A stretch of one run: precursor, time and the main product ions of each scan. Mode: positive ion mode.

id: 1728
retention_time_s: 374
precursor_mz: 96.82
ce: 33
moz: [95.88, 97.00]
rel_int: [100, 44]

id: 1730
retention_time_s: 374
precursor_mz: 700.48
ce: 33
moz: [357.30, 429.38, 430.42, 681.59, 683.34]
rel_int: [14, 28, 7, 7, 100]

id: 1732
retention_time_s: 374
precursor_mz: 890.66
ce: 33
moz: [283.07, 550.63, 591.62, 592.47, 609.50, 610.45, 853.78, 854.81, 855.82, 871.77]
rel_int: [6, 5, 12, 10, 10, 19, 73, 100, 16, 7]

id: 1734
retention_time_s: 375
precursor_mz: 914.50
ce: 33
moz: [283.15, 575.65, 615.76, 621.81, 653.84, 877.85, 878.87, 879.89, 895.61, 896.82]
rel_int: [24, 22, 12, 16, 11, 100, 68, 75, 49, 20]

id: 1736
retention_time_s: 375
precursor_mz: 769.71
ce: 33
moz: [445.52, 463.45, 464.37, 469.49, 489.40, 491.50, 519.42, 733.58, 734.79, 751.78]
rel_int: [23, 100, 28, 42, 13, 22, 48, 37, 15, 18]

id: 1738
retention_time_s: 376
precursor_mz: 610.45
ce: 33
moz: [263.38, 313.50, 337.35, 355.18, 575.77, 592.99, 593.62]
rel_int: [7, 100, 60, 15, 66, 5, 16]

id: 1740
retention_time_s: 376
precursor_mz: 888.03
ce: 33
moz: [283.12, 547.43, 548.44, 549.46, 591.43, 607.37, 608.47, 609.50, 610.53, 858.82]
rel_int: [19, 31, 44, 18, 31, 67, 100, 60, 11, 21]

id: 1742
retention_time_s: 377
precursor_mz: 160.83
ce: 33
moz: [128.91, 141.99, 143.05, 144.00]
rel_int: [100, 4, 12, 6]

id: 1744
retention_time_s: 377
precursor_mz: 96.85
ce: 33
moz: [95.88, 96.99]
rel_int: [100, 70]

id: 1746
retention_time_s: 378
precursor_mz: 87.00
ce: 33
moz: [86.89]
rel_int: [100]

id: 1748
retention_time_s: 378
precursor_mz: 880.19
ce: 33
moz: [287.20, 601.88, 602.85, 603.67, 604.81, 619.03, 797.91, 833.00, 860.74, 861.71]
rel_int: [70, 92, 53, 65, 35, 59, 49, 44, 61, 100]

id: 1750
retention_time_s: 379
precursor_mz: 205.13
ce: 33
moz: [149.06, 168.95, 170.10, 186.08, 187.06, 187.95]
rel_int: [6, 10, 28, 58, 100, 4]

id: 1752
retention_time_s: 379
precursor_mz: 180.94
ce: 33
moz: [132.22, 132.94, 134.04, 134.97, 147.88, 148.88, 162.27, 163.10, 164.08]
rel_int: [14, 66, 100, 20, 10, 47, 13, 96, 6]

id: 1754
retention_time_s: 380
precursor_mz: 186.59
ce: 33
moz: [87.98, 151.03, 153.74, 155.05, 167.91, 168.89, 170.00, 171.96]
rel_int: [5, 11, 43, 13, 19, 100, 9, 8]

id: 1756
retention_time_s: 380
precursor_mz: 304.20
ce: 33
moz: [199.05, 285.42, 286.88]
rel_int: [19, 5, 100]

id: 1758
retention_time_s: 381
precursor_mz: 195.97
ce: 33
moz: [162.91, 163.85, 181.64]
rel_int: [8, 100, 6]

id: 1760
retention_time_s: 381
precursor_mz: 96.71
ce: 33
moz: [95.78, 96.88]
rel_int: [79, 100]

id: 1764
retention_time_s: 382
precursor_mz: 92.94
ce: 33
moz: [60.84, 74.82, 92.86]
rel_int: [38, 4, 100]

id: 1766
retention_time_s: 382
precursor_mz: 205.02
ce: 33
moz: [149.05, 169.04, 170.05, 186.08, 187.10, 188.02]
rel_int: [6, 12, 32, 85, 100, 6]

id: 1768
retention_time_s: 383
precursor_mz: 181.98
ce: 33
moz: [132.93, 134.04, 134.98, 149.78, 163.04, 164.06, 167.72]
rel_int: [27, 56, 22, 100, 9, 5, 23]

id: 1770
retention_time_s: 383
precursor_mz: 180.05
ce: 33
moz: [132.01, 132.95, 134.04, 135.03, 148.03, 151.07, 161.05, 162.11, 163.03]
rel_int: [14, 55, 38, 10, 14, 4, 6, 14, 100]

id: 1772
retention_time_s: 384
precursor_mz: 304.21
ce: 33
moz: [199.11, 286.84]
rel_int: [17, 100]

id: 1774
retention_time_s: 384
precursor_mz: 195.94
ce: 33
moz: [163.82]
rel_int: [100]

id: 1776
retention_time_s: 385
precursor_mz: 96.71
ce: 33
moz: [55.02, 68.77, 78.88, 96.85]
rel_int: [1, 1, 1, 100]

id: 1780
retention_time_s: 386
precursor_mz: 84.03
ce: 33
moz: [83.75]
rel_int: [100]

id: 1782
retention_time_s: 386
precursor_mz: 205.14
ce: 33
moz: [149.03, 168.86, 169.97, 186.05, 187.09, 188.03]
rel_int: [9, 10, 24, 59, 100, 5]

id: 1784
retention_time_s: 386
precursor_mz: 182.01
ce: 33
moz: [132.89, 133.94, 135.01, 135.95, 148.93, 149.88, 163.07, 164.08, 167.76]
rel_int: [45, 100, 38, 5, 10, 62, 12, 10, 16]

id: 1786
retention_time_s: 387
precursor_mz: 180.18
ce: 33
moz: [132.07, 133.10, 134.04, 135.08, 147.95, 151.08, 161.03, 162.05, 163.09]
rel_int: [12, 68, 74, 24, 6, 4, 6, 11, 100]

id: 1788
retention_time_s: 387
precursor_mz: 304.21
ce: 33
moz: [199.19, 286.38, 286.99]
rel_int: [23, 27, 100]

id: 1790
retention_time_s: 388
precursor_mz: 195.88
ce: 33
moz: [163.13, 163.84, 181.84]
rel_int: [9, 100, 5]

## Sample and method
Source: Nicotiana tabacum
Method: LC-MS positive ion mode, Thermo LTQ
Material: leaf
Strain: White Burley
Title: M-CMV infected Nicotiana tabacum
